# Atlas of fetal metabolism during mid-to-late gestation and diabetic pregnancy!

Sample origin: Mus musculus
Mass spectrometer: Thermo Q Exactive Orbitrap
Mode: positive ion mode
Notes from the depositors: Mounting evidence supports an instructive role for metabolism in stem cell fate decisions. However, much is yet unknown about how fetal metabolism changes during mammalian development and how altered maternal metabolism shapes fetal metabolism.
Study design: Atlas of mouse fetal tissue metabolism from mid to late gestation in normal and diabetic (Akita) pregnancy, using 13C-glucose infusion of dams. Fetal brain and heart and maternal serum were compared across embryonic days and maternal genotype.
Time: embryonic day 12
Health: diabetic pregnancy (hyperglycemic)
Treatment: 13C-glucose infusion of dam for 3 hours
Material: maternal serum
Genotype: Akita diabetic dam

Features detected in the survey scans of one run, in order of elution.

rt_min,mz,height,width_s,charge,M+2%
4.82,204.1412,8.0e4,22,-,-
4.82,150.0503,6.7e4,31,-,-
4.82,204.0991,6.2e4,25,-,-
4.82,219.0966,5.7e4,29,-,-
4.82,306.1647,4.7e4,35,-,-
4.82,133.1331,4.7e4,19,-,-
4.82,199.0900,4.4e4,29,-,-
4.82,107.9668,3.8e4,16,-,-
4.82,236.0721,3.2e4,134,-,-
4.82,133.0645,3.1e4,41,-,-
4.82,321.2008,2.8e4,25,-,-
4.82,133.0790,2.8e4,28,-,-
4.82,434.2153,2.8e4,16,-,-
4.82,745.2733,2.6e4,25,-,-
4.82,251.0534,2.1e4,32,-,-
4.82,413.1394,2.0e4,28,-,-
4.82,83.0293,1.9e4,19,-,-
4.82,211.1436,1.6e4,31,-,-
4.88,118.0827,3.9e5,13,-,-
4.88,312.1099,1.8e5,38,1,15
4.88,320.1804,1.8e5,25,1,-
4.88,193.0942,1.6e5,67,-,-
4.88,118.1048,1.4e5,19,-,-
4.88,218.1380,1.3e5,31,-,-
4.88,334.0917,1.0e5,28,1,21
4.88,172.0397,1.0e5,16,-,-
4.88,132.0914,9.0e4,19,-,-
4.88,150.0633,7.9e4,28,-,-
4.88,204.1034,7.7e4,28,-,-
4.88,190.0819,3.3e4,38,-,-
4.93,150.0377,1.8e5,28,-,-
4.93,150.0528,1.1e5,34,-,-
4.93,262.1276,5.2e4,25,-,-
4.93,150.0452,4.8e4,15,-,-
4.93,282.1447,4.8e4,34,-,-
4.93,388.1884,4.7e4,28,-,-
4.93,187.1073,3.8e4,28,-,-
4.93,340.1121,3.6e4,25,-,-
4.93,127.0725,3.4e4,19,-,-
4.93,318.1899,2.2e4,31,-,-
4.93,121.0798,2.1e4,25,-,-
4.98,118.1013,4.0e5,25,1,-
4.98,119.0833,2.8e5,19,-,-
4.98,211.0683,2.1e5,25,-,-
4.98,118.0948,2.1e5,22,-,-
4.98,361.1447,2.0e5,34,-,-
4.98,118.0919,1.9e5,25,-,-
4.98,150.0518,1.2e5,25,-,-
4.98,150.0106,1.1e5,25,-,-
4.98,118.0653,7.4e4,16,-,-
4.98,338.1367,7.3e4,22,-,-
4.98,205.0844,5.6e4,31,-,-
4.98,227.0420,4.3e4,19,-,-
4.98,308.1399,3.5e4,19,-,-
4.98,131.0893,3.3e4,28,-,-
4.98,733.2523,3.1e4,19,-,-
4.98,342.2010,2.6e4,71,-,-
4.98,174.1483,2.6e4,31,-,-
4.98,166.0971,2.6e4,65,-,-
4.98,315.1201,2.2e4,31,-,-
4.98,141.1130,2.1e4,137,-,-
4.98,252.0476,1.5e4,35,-,-
5.03,243.0522,3.8e5,19,1,-
5.03,104.0530,2.1e5,28,-,-
5.03,132.1193,2.1e5,15,-,-
5.03,765.2251,1.6e5,22,1,14
5.03,151.0575,1.3e5,31,-,-
5.03,118.0931,1.3e5,25,-,-
5.03,130.0496,1.1e5,40,-,-
5.03,134.1330,1.0e5,22,-,-
5.03,302.1199,9.4e4,19,-,-
5.03,354.1466,7.3e4,19,-,-
5.03,431.1675,7.2e4,12,-,-
5.03,249.0601,6.0e4,12,-,-
5.03,134.1216,5.8e4,31,-,-
5.03,176.1277,5.6e4,31,-,-
5.03,151.0548,5.4e4,28,-,-
5.03,237.1954,3.2e4,184,-,-
5.03,90.0916,2.3e4,122,-,-
5.08,118.0685,2.0e5,28,-,-
5.08,820.2639,1.6e5,19,1,-
5.08,150.0086,1.6e5,25,-,-
5.08,150.0766,1.1e5,31,-,-
5.08,118.0656,1.0e5,34,-,-
5.08,393.1756,8.4e4,19,-,-
5.08,375.2012,7.7e4,19,-,-
5.08,205.1729,7.3e4,25,-,-
5.08,251.1955,5.6e4,19,-,-
5.08,150.0323,5.1e4,22,-,-
5.08,276.0791,4.1e4,47,-,-
5.08,102.0551,3.7e4,55,-,-
5.08,674.2111,3.7e4,37,-,-
5.08,150.0827,3.6e4,22,-,-
5.08,160.0754,2.2e4,18,-,-
5.08,351.1652,2.2e4,12,-,-
5.13,146.0596,3.7e5,28,1,49
5.13,144.0804,2.2e5,28,-,-
5.13,136.0423,2.0e5,25,-,-
5.13,134.0755,1.4e5,28,-,-
5.13,134.1005,1.4e5,22,-,-
5.13,159.0912,1.4e5,28,-,-
5.13,132.0808,1.4e5,25,-,-
5.13,263.1592,9.7e4,18,-,-
5.13,206.0941,7.8e4,25,-,-
5.13,308.1591,6.2e4,15,-,-
5.13,98.0966,5.5e4,31,-,-
5.13,208.1902,4.4e4,271,-,-
5.13,172.0600,4.4e4,28,-,-
5.13,143.0723,3.9e4,25,-,-
5.13,130.0645,3.9e4,12,-,-
5.13,134.0960,3.7e4,25,-,-
5.13,353.1907,3.6e4,12,-,-
5.13,142.0647,2.6e4,15,-,-
5.13,75.1336,2.5e4,28,-,-
5.13,358.2260,2.2e4,59,-,-
5.19,280.1380,3.0e5,37,1,-
5.19,119.0160,2.5e5,25,-,-
5.19,286.1581,1.4e5,40,-,-
5.19,205.1753,1.1e5,25,-,-
5.19,426.1854,5.2e4,12,-,-
5.19,188.0418,4.6e4,15,-,-
5.19,278.1699,4.5e4,15,-,-
5.19,155.0446,4.2e4,31,-,-
5.19,188.1375,3.9e4,25,-,-
5.19,188.0614,3.6e4,15,-,-
5.19,283.1482,3.5e4,31,-,-
5.19,178.1069,3.2e4,22,-,-
5.19,235.1280,1.6e4,12,-,-
5.23,116.1070,2.7e5,28,-,-
5.23,134.1579,1.5e5,25,-,-
5.23,212.1031,1.1e5,43,-,-
5.23,170.0596,1.0e5,28,-,-
5.23,329.0941,9.1e4,33,-,-
5.23,212.0817,8.9e4,49,-,-
5.23,410.1224,8.9e4,15,-,-
5.23,367.1493,8.3e4,25,1,-
5.23,162.1120,8.3e4,40,-,-
5.23,218.1129,8.0e4,25,-,-
5.23,428.0793,7.0e4,15,-,-
5.23,509.1142,6.0e4,19,-,-
5.23,443.2271,4.4e4,18,-,-
5.23,543.2334,4.3e4,15,-,-
5.23,373.1689,3.7e4,25,-,-
5.23,616.2272,3.2e4,12,-,-
5.23,587.0911,2.7e4,15,-,-
5.23,187.1802,2.6e4,12,-,-
5.23,427.1224,2.6e4,12,-,-
5.23,117.0563,2.2e4,15,-,-
5.23,217.1177,1.8e4,28,-,-
5.28,134.1350,1.2e5,24,-,-
5.28,483.1178,1.1e5,19,-,-
5.28,205.1305,6.8e4,21,-,-
5.28,134.0776,6.6e4,31,-,-
5.28,200.1220,5.3e4,31,-,-
5.28,423.1814,4.9e4,24,-,-
5.28,205.0812,4.2e4,22,-,-
5.28,612.1740,3.8e4,12,-,-
5.28,208.0598,3.7e4,24,-,-
5.28,310.1484,3.6e4,18,-,-
5.28,188.0999,3.1e4,25,-,-
5.28,205.1372,2.2e4,22,-,-
5.28,434.3330,2.1e4,22,-,-
5.28,811.6008,2.0e4,30,-,-
5.34,261.0837,2.8e5,18,1,-
5.34,159.0760,2.7e5,24,-,-
5.34,315.1572,2.0e5,46,1,-
5.34,201.0216,1.7e5,24,-,-
5.34,232.0937,1.7e5,15,-,-
5.34,307.1125,1.7e5,27,-,-
5.34,838.2011,1.7e5,37,1,-
5.34,201.1265,1.6e5,27,-,-
5.34,194.1018,1.6e5,49,1,14
5.34,336.0863,1.6e5,15,-,-
5.34,613.1710,1.3e5,18,-,-
5.34,201.0614,1.2e5,21,-,-
5.34,157.0604,1.2e5,24,-,-
5.34,137.0805,1.0e5,24,-,-
5.34,129.0657,1.0e5,28,-,-
5.34,213.1225,1.0e5,84,-,-
5.34,400.2429,8.8e4,265,1,-
5.34,322.0512,8.1e4,27,-,-
5.34,101.0599,7.6e4,27,-,-
5.34,82.9890,6.5e4,15,-,-
5.34,339.0940,5.6e4,15,-,-
5.34,532.1904,5.3e4,12,-,-
5.34,146.0266,5.2e4,65,-,-
5.34,469.0485,4.9e4,12,-,-
5.34,483.0446,4.7e4,24,-,-
5.34,540.1763,4.7e4,15,-,-
5.34,380.1299,4.3e4,24,-,-
5.34,287.0144,4.3e4,24,-,-
5.34,199.0630,4.0e4,24,-,-
5.34,630.1112,3.9e4,18,-,-
5.34,115.0583,3.7e4,21,-,-
5.34,661.0774,3.6e4,24,-,-
5.34,461.1880,3.4e4,21,-,-
5.34,131.0820,3.3e4,37,-,-
5.34,184.0712,2.9e4,15,-,-
5.34,238.1277,2.8e4,36,-,-
5.34,142.0859,2.5e4,101,-,-
